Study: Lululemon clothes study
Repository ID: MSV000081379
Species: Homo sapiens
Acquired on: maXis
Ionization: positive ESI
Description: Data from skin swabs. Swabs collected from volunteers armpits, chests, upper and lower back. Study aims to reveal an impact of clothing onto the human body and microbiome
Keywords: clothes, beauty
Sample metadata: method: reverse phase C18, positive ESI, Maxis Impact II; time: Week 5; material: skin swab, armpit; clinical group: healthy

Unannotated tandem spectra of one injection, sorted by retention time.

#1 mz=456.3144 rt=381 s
81.0305|428
89.0603|428
91.0560|440
101.0956|679
117.0893|1000
157.0988|405
175.1307|738
233.1023|417
233.1750|536
262.1946|440
302.2144|357
340.8453|452
382.8697|345
388.3092|428
409.8620|417
438.3656|345
439.1832|345
454.2512|345

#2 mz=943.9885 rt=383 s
167.1001|288
173.1259|288
197.1174|207
202.1285|270
231.1967|180
310.3452|243
366.2433|234
462.2827|216
507.2844|189
605.8002|306
638.6731|225
641.7266|207
687.8547|180
724.9979|198
750.5718|189
897.9573|171
921.7202|198
943.9905|1000

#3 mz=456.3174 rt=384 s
81.0304|541
101.0963|365
115.0718|500
117.0910|1000
118.0964|473
159.1347|392
173.1496|378
233.1778|946
234.1739|392
240.1202|432
244.1674|729
251.1813|473
291.2166|581
313.2018|392
382.2271|541
389.2535|514
390.2424|541
436.2625|500

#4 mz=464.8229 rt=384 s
81.0296|534
118.0906|776
175.0941|638
217.0725|500
233.0693|483
255.1523|621
290.1815|569
321.2021|483
347.1750|1000
348.8517|517
368.2284|534
385.2947|534
387.2269|517
405.2788|603
436.8284|517
461.3542|517
462.3369|844
462.8795|483

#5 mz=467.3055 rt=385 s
85.0289|71
121.1093|73
203.1107|89
203.1408|66
229.0805|64
243.1759|68
277.3443|71
292.9021|71
330.2921|94
373.3635|71
382.1964|94
390.8843|71
424.0212|120
427.6623|99
452.0134|80
458.8515|82
464.2852|66
467.3101|1000

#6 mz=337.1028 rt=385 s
179.0880|248
229.1908|193
238.1372|211
243.2256|156
262.0821|174
264.9042|138
292.9055|138
305.8643|293
317.2068|183
335.1905|138
335.2144|202
335.2436|128
337.1044|1000

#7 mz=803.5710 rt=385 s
101.0947|109
115.0743|154
115.1113|602
117.0901|527
173.1545|1000
174.1592|169
175.1323|276
231.1944|244
232.2017|109
233.1752|276
234.1784|127
251.1854|164
291.2163|129
301.7338|122
307.2486|169
349.2600|172
486.3504|114
487.3234|117

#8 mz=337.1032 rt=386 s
167.0206|111
188.8299|84
201.0656|121
216.0704|126
235.0892|163
243.7974|116
267.9174|137
271.1213|189
291.1936|137
296.1420|111
302.8590|89
308.0904|137
319.8903|89
320.8812|137
333.2993|89
335.1524|116
335.1870|174
337.1052|1000

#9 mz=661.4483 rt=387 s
113.0564|64
173.1523|52
217.1255|49
233.1360|78
239.1524|58
268.2532|52
281.2315|56
289.1413|62
294.1850|64
295.1832|52
320.1290|66
446.7827|54
463.0030|60
561.3287|60
619.3997|157
658.5056|54
659.4325|95
661.4510|1000

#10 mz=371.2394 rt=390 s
198.1227|135
203.1436|157
210.0764|191
215.0266|157
217.1401|208
233.0721|169
254.8814|124
287.0961|107
328.1926|247
329.1927|112
333.6992|112
348.0230|135
355.1813|152
368.7409|129
369.2411|146
369.2471|214
369.7349|197
371.2401|1000

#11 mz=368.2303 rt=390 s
81.0691|94
99.0795|121
157.1189|111
173.0438|178
174.0923|104
191.0625|154
203.1112|332
205.1011|121
205.1410|111
231.0946|107
249.0963|141
261.1575|104
271.1202|124
289.1346|262
307.1452|198
347.1762|426
349.1719|107
368.2326|1000

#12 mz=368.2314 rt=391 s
99.0796|47
107.0869|44
135.1062|49
174.0943|47
177.1161|49
203.1109|241
229.0703|45
231.0911|82
232.1325|182
235.1260|48
249.0990|142
289.1334|119
290.1715|48
305.1265|48
307.1429|65
308.1453|49
347.1754|132
368.2319|1000

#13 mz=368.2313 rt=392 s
115.0718|50
173.0484|84
174.0916|100
189.0497|60
191.0589|68
203.1091|314
209.0702|54
229.0706|61
231.0915|57
232.1361|85
233.1389|100
249.1040|84
261.1489|74
287.1161|50
307.1418|73
339.2136|50
347.1736|99
368.2324|1000

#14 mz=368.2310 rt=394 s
99.0793|77
117.0863|87
173.0450|131
203.1107|250
205.1093|106
209.0650|94
231.1239|79
232.1313|139
233.1294|82
245.1295|89
261.1602|109
267.1155|77
307.1531|87
329.1609|77
347.1448|82
347.1714|116
356.3451|99
368.2325|1000

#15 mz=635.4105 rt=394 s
233.0595|39
239.1365|31
247.0540|35
265.1791|30
295.2031|34
327.1957|61
327.7050|32
328.6936|49
343.0212|33
368.2585|33
481.2879|31
493.2668|33
497.2066|29
504.4354|33
539.2939|34
554.3661|31
573.6523|34
635.4119|1000

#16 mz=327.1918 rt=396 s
188.0205|407
189.0240|508
206.0260|542
207.0257|441
209.0284|441
246.0630|475
249.0424|712
249.0608|475
250.0558|542
262.0689|475
264.0794|424
269.0657|475
290.2494|458
290.8808|458
295.1624|441
305.1122|407
309.0958|644
327.1906|1000

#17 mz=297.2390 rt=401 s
95.0903|50
127.1031|47
158.8984|37
158.9461|47
159.0365|16
163.0242|31
195.9920|10
211.0411|59
232.1665|41
248.8822|26
257.1912|28
273.9019|36
277.1016|44
294.9020|67
294.9533|20
297.2406|1000

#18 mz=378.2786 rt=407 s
99.0817|307
100.0870|136
115.0739|294
117.0671|154
117.0915|1000
118.0945|158
133.0851|149
135.1022|237
157.1240|474
175.1321|890
195.1239|206
230.9245|145
233.1745|342
291.2123|158
308.8807|158
309.2352|241
320.0861|140
367.2433|140

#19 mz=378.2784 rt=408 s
81.0668|119
87.0421|147
91.0750|135
99.0800|512
101.0926|119
115.0749|595
117.0895|754
117.1446|139
118.0949|151
135.1049|111
175.1318|1000
195.1194|163
233.1747|452
234.1769|135
235.1866|123
291.2095|179
310.2329|119
352.7156|111

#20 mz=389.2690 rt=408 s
81.0305|1000
81.0690|267
82.0528|288
99.0819|932
100.0849|288
101.0917|240
115.0736|267
117.0895|719
157.1239|842
158.1251|288
175.1318|589
178.1190|240
193.1493|219
215.1633|390
233.1757|493
291.2172|343
309.2271|336
349.2583|226

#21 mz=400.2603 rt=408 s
99.0814|220
157.1222|157
205.1037|114
232.1348|154
234.1250|130
250.0997|114
307.1399|173
348.1689|146
348.7288|157
379.2348|114
385.1760|118
389.2724|169
390.2658|126
397.7571|150
398.2597|429
398.3169|165
398.7557|114
400.2628|1000

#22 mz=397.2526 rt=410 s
174.0916|171
201.0428|143
203.1151|189
232.1373|223
245.0987|131
249.0963|137
271.1294|160
279.8970|154
282.1672|143
307.1445|366
308.1461|154
311.1423|149
339.2259|131
340.8748|200
348.1677|160
357.0828|166
387.2152|137
397.2550|1000

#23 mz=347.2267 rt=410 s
154.0783|16
173.0473|37
174.0903|67
189.0407|20
191.0596|25
203.1111|136
231.0902|36
232.1333|50
249.1012|32
250.1028|23
261.1528|26
263.1188|17
289.1314|50
305.1087|15
307.1407|39
308.1484|20
329.1688|16
347.2275|1000

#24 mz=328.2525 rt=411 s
96.8658|144
99.0437|164
116.1123|226
117.0916|1000
118.0928|236
135.0909|149
159.1361|144
171.1012|144
173.1548|144
174.1468|138
175.1359|169
176.1630|164
177.1424|138
231.1545|144
233.1728|246
251.1845|164
251.9173|174
289.1986|154

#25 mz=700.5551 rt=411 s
115.1141|221
117.0908|96
173.1234|121
173.1505|238
189.1445|93
232.1304|114
235.0921|85
250.0590|82
347.2242|121
356.2047|96
356.2365|107
357.2063|117
425.3135|85
435.0945|117
597.2999|107
619.2211|82
656.5168|82
700.5536|1000

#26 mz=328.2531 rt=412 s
97.0912|161
101.0935|134
115.0759|181
115.1107|450
117.0898|1000
118.0948|141
159.1320|208
175.1333|785
176.1341|188
194.0065|228
233.1736|429
234.1867|148
251.1810|335
256.2978|174
266.8747|376
294.2185|195
309.2479|174
326.3870|148

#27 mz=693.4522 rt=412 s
191.9979|28
247.0423|30
289.1373|30
309.1183|37
347.7437|31
356.2203|57
356.7117|50
357.2151|50
357.2630|28
357.7116|32
358.2090|57
359.2117|30
537.8226|33
540.3055|30
597.3210|35
598.4551|29
619.5722|31
693.4534|1000

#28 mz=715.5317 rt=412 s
101.1015|222
115.1159|532
173.1532|1000
174.1533|275
175.1350|275
177.0520|205
191.1655|257
231.1931|398
233.1853|199
249.2099|263
280.1166|222
299.1890|211
347.2213|199
365.2875|257
655.4951|825
656.4998|222
657.4990|193
693.4417|263

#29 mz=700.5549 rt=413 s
97.1011|231
115.1113|240
117.0906|198
173.1526|653
186.1246|264
233.1751|190
237.1071|215
271.0257|314
347.2389|223
356.2060|207
370.2446|223
373.0049|248
545.2560|248
597.4520|198
598.2944|231
697.4507|198
698.4451|207
700.5565|1000

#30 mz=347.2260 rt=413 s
173.0472|43
174.0893|26
189.0487|23
191.0612|64
194.1260|26
203.1111|175
204.1096|37
209.0660|39
231.0889|51
231.1402|27
232.1304|95
249.0986|82
261.1525|40
289.1342|41
305.1282|52
307.1408|91
318.2093|37
347.2272|1000

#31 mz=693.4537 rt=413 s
177.1132|43
348.2345|32
356.2051|35
356.7291|43
357.2129|59
358.2013|51
359.2083|48
365.1527|31
409.2293|37
496.5592|40
524.7778|35
528.3560|33
620.8574|37
629.0769|35
663.0593|32
689.4437|33
690.9086|39
693.4547|1000

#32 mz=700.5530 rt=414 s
115.0739|186
115.1130|250
115.9686|157
133.0847|414
173.1522|221
201.0400|200
231.1999|207
240.8367|257
266.8783|179
289.2290|179
292.2239|171
349.1716|207
387.2622|164
400.8170|214
481.4720|229
568.3138|250
650.4435|171
700.5557|1000

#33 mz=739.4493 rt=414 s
148.0863|245
159.1372|327
174.0522|245
221.1375|255
238.8751|382
289.1386|309
329.2539|273
345.1901|436
347.2356|300
442.7881|354
475.3434|264
635.4012|291
655.7057|255
677.4774|618
693.4410|1000
694.4458|509
695.4519|309
709.4571|273

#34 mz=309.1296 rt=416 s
222.8999|56
237.1115|71
241.1055|56
254.8334|47
272.8781|71
292.1284|50
302.0897|50
306.7456|39
309.1302|1000

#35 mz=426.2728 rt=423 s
99.0782|134
101.0955|69
115.0750|148
117.0906|83
135.9752|88
157.1207|220
173.0467|65
203.1107|139
204.1121|71
206.1380|127
215.1224|160
215.1671|76
232.1338|110
261.1555|95
289.1309|112
347.1760|179
405.2180|100
426.2751|1000

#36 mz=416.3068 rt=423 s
81.0295|367
81.0686|165
99.0794|631
115.0756|316
117.0907|979
118.0934|114
135.0984|172
157.1217|1000
158.1231|286
159.1390|119
175.1322|854
176.1348|144
215.1633|138
233.1739|820
291.2167|186
296.1892|110
349.2575|161
367.2642|102

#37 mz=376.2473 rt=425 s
173.0476|57
174.0922|48
191.0583|40
194.1008|31
195.1121|33
203.1119|128
231.0937|35
232.1339|149
247.0906|32
249.0988|68
261.1501|66
287.1203|35
289.1324|71
290.1713|45
307.1446|45
347.1728|75
348.1789|43
376.2476|1000

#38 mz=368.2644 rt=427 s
81.0304|198
108.9974|177
115.0753|117
115.1119|722
117.0910|1000
139.0722|125
158.1165|149
173.1537|391
175.1344|464
176.1525|141
232.1973|214
233.1771|250
234.1785|181
251.1972|117
291.2135|169
309.2203|173
347.2914|121
349.2621|149

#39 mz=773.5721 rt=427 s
115.0953|153
115.1111|762
117.0891|203
173.1529|961
174.1591|192
175.1315|260
231.1961|295
233.1778|164
249.2051|246
289.2360|320
291.2241|178
345.2643|132
349.2555|135
423.3340|149
483.3575|146
713.5436|1000
714.5470|249
752.4887|142

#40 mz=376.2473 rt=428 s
173.0464|122
174.0894|56
191.0599|93
203.1115|296
204.1154|92
231.0914|144
232.1349|127
233.1465|61
247.0825|56
249.1003|110
261.1571|68
289.1304|93
307.1395|155
347.1741|260
347.2252|101
348.1850|62
349.2313|51
376.2475|1000

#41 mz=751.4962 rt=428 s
204.0926|34
211.0241|23
247.0418|27
261.1350|34
289.0869|24
307.0564|30
307.1297|31
324.1498|30
385.1880|26
385.2328|133
385.7454|37
386.7361|25
446.8539|26
482.2372|27
497.2474|37
537.2508|34
602.3109|28
751.4952|1000

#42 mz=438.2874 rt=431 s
79.0573|251
89.0604|188
117.0926|275
133.0885|164
135.0990|179
172.1212|227
175.1365|203
177.1105|145
232.1243|174
234.1738|150
239.1473|155
311.2440|145
329.1815|155
405.6556|155
413.2678|159
436.2915|164
436.4080|198
438.2895|1000

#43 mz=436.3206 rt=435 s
81.0726|60
87.0421|50
97.0628|91
99.0804|296
100.0825|52
101.0950|64
115.0746|214
117.0908|1000
118.0950|78
157.1227|288
175.1323|544
176.1367|104
215.1615|60
233.1754|356
234.1806|74
239.1459|42
291.2161|135
349.2533|43

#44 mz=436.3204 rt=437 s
79.0342|75
99.0805|215
115.0753|100
117.0915|807
118.0972|112
135.1031|108
157.1205|457
158.1253|93
165.0878|79
175.1319|1000
215.1639|142
233.1756|388
234.1768|91
239.1442|114
291.2144|171
292.2255|85
309.2287|110
387.2185|98

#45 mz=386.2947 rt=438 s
87.0830|51
99.0811|50
101.0939|58
115.0745|82
115.1124|329
116.1155|38
117.0907|1000
118.0954|153
135.0999|111
173.1532|219
175.1320|537
176.1358|94
233.1753|198
234.1746|38
251.1818|95
291.2133|155
292.2195|59
349.2643|56

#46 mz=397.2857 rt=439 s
81.0307|121
99.0812|105
115.0747|128
115.1118|666
116.1150|76
117.0908|1000
118.0948|95
173.1540|435
174.1543|110
175.1318|868
176.1374|84
231.1943|166
233.1737|529
234.1776|83
291.2174|101
292.2204|135
347.2744|67
371.2358|68

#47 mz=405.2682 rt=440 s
115.1122|82
117.0908|144
174.0917|85
175.1328|71
203.1111|172
204.1097|60
213.0772|54
229.0767|74
231.0900|133
234.1312|60
245.1080|57
249.1000|182
261.1486|136
289.1330|154
318.2075|71
347.1773|78
389.2360|68
405.2710|1000

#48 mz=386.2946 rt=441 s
99.0799|56
101.0956|77
115.0739|46
115.1107|288
116.1153|23
117.0907|1000
117.1268|22
118.0934|80
135.1026|22
173.1537|144
175.1332|422
176.1372|76
233.1744|234
251.1871|35
291.2150|65
292.2158|37
309.2304|35
367.2681|22

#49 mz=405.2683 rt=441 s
117.0932|91
166.1259|91
171.1368|165
172.1433|91
173.1494|84
189.0432|108
203.1118|239
229.0712|126
231.0901|121
231.1211|135
249.0998|121
251.1591|99
252.1543|101
261.1547|89
289.1345|155
307.1398|185
347.1734|278
405.2668|1000

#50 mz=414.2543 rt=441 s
173.0683|576
189.0021|1000
207.0137|542
207.0352|508
211.0066|559
212.0174|440
233.0689|695
247.0438|712
249.0566|559
289.0969|796
304.1045|542
305.0862|644
311.0974|475
349.1009|475
362.1444|458
363.1329|491
365.1128|475
367.1485|440

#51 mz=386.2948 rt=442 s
77.0599|31
99.0801|26
101.0968|48
115.0749|64
115.1119|263
116.1144|28
117.0908|1000
118.0943|70
135.1009|27
173.1527|112
175.1330|639
176.1358|82
233.1747|211
234.1769|40
291.2176|74
309.2283|30
349.2562|53
367.2697|23

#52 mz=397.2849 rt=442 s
81.0301|91
115.0754|131
115.1112|669
116.1147|100
117.0911|1000
118.0933|76
173.1532|474
174.1535|83
175.1324|878
176.1361|117
231.1950|117
233.1744|582
234.1744|96
251.1834|77
291.2116|165
309.2222|83
349.2579|100
367.2661|86

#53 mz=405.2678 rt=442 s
115.1105|105
173.0500|62
173.1546|66
174.1552|78
191.0618|107
203.1120|114
231.0904|129
231.1438|63
232.1008|57
232.1329|179
249.0983|60
261.1577|56
262.1483|62
319.2133|78
329.1920|83
347.1752|211
376.2476|81
405.2688|1000

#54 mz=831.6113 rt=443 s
101.0935|132
115.1119|143
117.0911|331
173.1525|1000
175.1342|232
192.1718|136
231.1951|908
233.1747|177
289.2397|154
307.2507|140
365.2924|221
366.2883|177
522.4076|125
771.5829|772
772.5880|371
773.5800|132
821.0417|125
829.4963|188

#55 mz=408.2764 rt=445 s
115.1118|47
157.0040|69
173.1495|55
185.1344|64
192.0671|73
195.1257|76
213.0713|71
215.1286|55
247.2389|64
351.1466|97
376.7492|52
391.3452|161
392.3486|114
405.2216|64
405.7681|50
406.2169|62
406.2655|59
408.2768|1000

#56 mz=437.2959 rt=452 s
81.0314|93
101.0975|96
115.1093|324
173.1528|239
203.1082|125
204.1179|96
231.0936|90
231.1957|149
243.1736|87
291.1726|93
302.7024|120
307.1451|99
319.2025|120
329.1667|90
389.2503|128
434.3033|108
434.7888|475
437.2987|1000

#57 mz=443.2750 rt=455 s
95.0475|390
159.1368|427
160.9766|390
173.1483|805
189.0042|378
191.0182|561
209.0407|378
213.0214|366
232.0358|317
233.1595|329
235.0670|646
247.0451|329
253.0494|402
291.1042|329
307.1085|646
365.1481|463
438.1435|329
443.2716|1000

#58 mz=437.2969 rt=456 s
77.0620|47
81.0370|41
115.1111|198
117.0902|102
173.1532|307
174.1534|55
228.1394|43
232.1333|43
233.1387|42
243.1693|55
313.2012|47
321.1768|49
389.2469|55
405.2784|43
434.7924|149
434.8655|48
435.2998|90
437.2989|1000

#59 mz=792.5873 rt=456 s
99.0798|75
101.0959|153
115.1119|984
117.0911|738
118.0943|76
159.1388|137
173.1540|1000
174.1598|145
175.1333|574
176.1398|89
231.1946|331
233.1750|489
234.1794|89
289.2339|76
291.2162|163
292.2191|70
349.2579|112
408.3037|92

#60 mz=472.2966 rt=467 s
77.0584|195
81.0724|195
115.1087|550
166.9917|269
173.1501|597
189.0063|295
191.9811|228
211.0119|208
233.1747|228
244.0547|221
247.0481|302
249.0447|228
250.0614|255
308.0963|275
309.1423|242
349.1298|248
424.2739|221
472.2975|1000

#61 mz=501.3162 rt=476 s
115.1094|206
150.9695|221
173.1206|237
189.0062|260
191.0167|389
193.0079|214
209.0066|382
213.0190|229
231.0491|389
232.1182|260
251.0802|206
267.0473|260
348.2046|305
423.1926|221
481.2577|221
499.7726|229
499.8073|290
501.3207|1000

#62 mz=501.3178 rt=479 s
99.0814|239
107.0641|211
173.1548|197
174.1573|197
175.1310|408
190.0220|225
190.9991|211
191.0226|204
193.0233|352
247.0486|197
291.2342|232
305.0952|289
307.1034|197
308.0866|338
309.0941|514
367.1341|218
485.2336|211
501.3134|1000

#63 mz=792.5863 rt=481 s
99.0827|102
101.0946|193
115.0748|301
115.1116|943
116.1133|84
117.0907|922
135.1061|113
173.1531|1000
174.1575|68
175.1332|548
231.1948|87
233.1755|511
234.1786|118
291.2181|170
349.2560|131
407.3018|81
523.3900|76
581.4197|83

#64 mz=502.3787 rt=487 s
99.0798|43
101.0965|73
115.0749|73
115.1114|409
116.1145|37
117.0909|1000
118.0940|43
135.1008|32
159.1379|28
173.1534|308
174.1566|23
175.1329|571
176.1362|44
231.1954|35
233.1750|214
234.1763|25
291.2162|98
349.2613|41

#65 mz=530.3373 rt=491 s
101.0977|283
115.1148|566
116.1153|330
117.0863|377
163.0043|321
174.1522|311
175.1286|302
176.1341|500
191.0245|387
247.0562|585
249.0612|698
251.0600|509
291.0951|387
365.1446|349
366.1452|311
367.1366|490
425.1373|434
530.3378|1000

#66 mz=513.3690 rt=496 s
81.0319|101
97.0999|122
99.0818|128
101.0949|141
115.0758|209
115.1110|939
116.1146|98
117.0910|1000
118.0969|98
159.1363|95
173.1529|885
174.1569|105
175.1328|696
231.1965|131
233.1740|469
291.2165|221
349.2573|93
429.2937|92

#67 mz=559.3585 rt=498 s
115.0757|303
115.1128|413
163.0037|161
173.1543|245
177.0173|239
189.0057|245
189.1495|187
195.0088|181
203.0946|168
209.0303|206
212.0981|161
248.0531|323
251.0607|174
289.0894|200
309.1003|168
446.2802|168
539.2821|174
559.3582|1000

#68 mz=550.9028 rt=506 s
99.0440|163
115.0913|199
115.1128|515
117.0901|1000
173.1537|883
175.1327|587
214.1576|332
233.1759|194
243.1741|332
301.2233|245
311.2176|163
350.2675|173
371.2461|158
429.2986|158
447.2423|179
447.3097|189
486.3447|271
487.3279|204

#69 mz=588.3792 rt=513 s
115.1112|509
117.0896|1000
157.1209|285
173.1536|455
175.0147|188
175.0621|188
175.1296|376
189.0072|479
205.0035|188
207.0301|218
209.0293|249
233.1778|309
249.0628|194
261.2050|188
307.0971|260
423.1877|206
584.9085|206
588.3817|576

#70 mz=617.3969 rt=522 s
115.1104|412
116.1120|228
173.1517|535
175.0093|281
175.0672|386
190.9968|290
203.0804|377
207.0214|211
249.0482|438
251.0574|290
266.0582|228
301.2207|316
307.1112|254
309.2227|228
365.1428|211
423.1833|368
599.3180|211
617.3969|1000

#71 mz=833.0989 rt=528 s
99.0792|177
101.0936|273
115.1108|380
117.0907|631
159.1389|171
173.1529|1000
175.1311|278
191.1268|214
233.1558|305
233.1761|182
234.1614|155
289.2352|230
291.2183|545
292.2438|155
347.2696|166
349.2714|198
371.2509|177
465.3517|214

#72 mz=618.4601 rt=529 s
99.0802|78
101.0958|164
115.0746|126
115.1114|623
117.0903|881
118.0951|108
157.1203|51
159.1362|67
173.1535|713
174.1563|136
175.1326|1000
176.1337|152
231.1971|151
233.1747|414
234.1787|92
291.2165|299
349.2566|115
407.2980|95

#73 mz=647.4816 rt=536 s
101.0966|139
115.0755|162
115.1112|781
116.1151|100
117.0913|1000
118.0942|68
157.1209|68
159.1378|127
173.1537|895
174.1563|89
175.1332|812
176.1364|139
231.1593|59
231.1954|141
233.1748|466
291.2168|237
349.2625|78
407.3000|149

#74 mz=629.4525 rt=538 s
101.0973|173
115.0633|173
115.1125|653
117.0903|880
157.1239|227
159.1398|233
164.8681|167
173.1539|1000
174.1653|173
175.1297|747
176.1329|327
214.8893|173
231.1685|260
233.1752|500
367.2696|193
466.3512|193
522.3130|180
523.4104|193
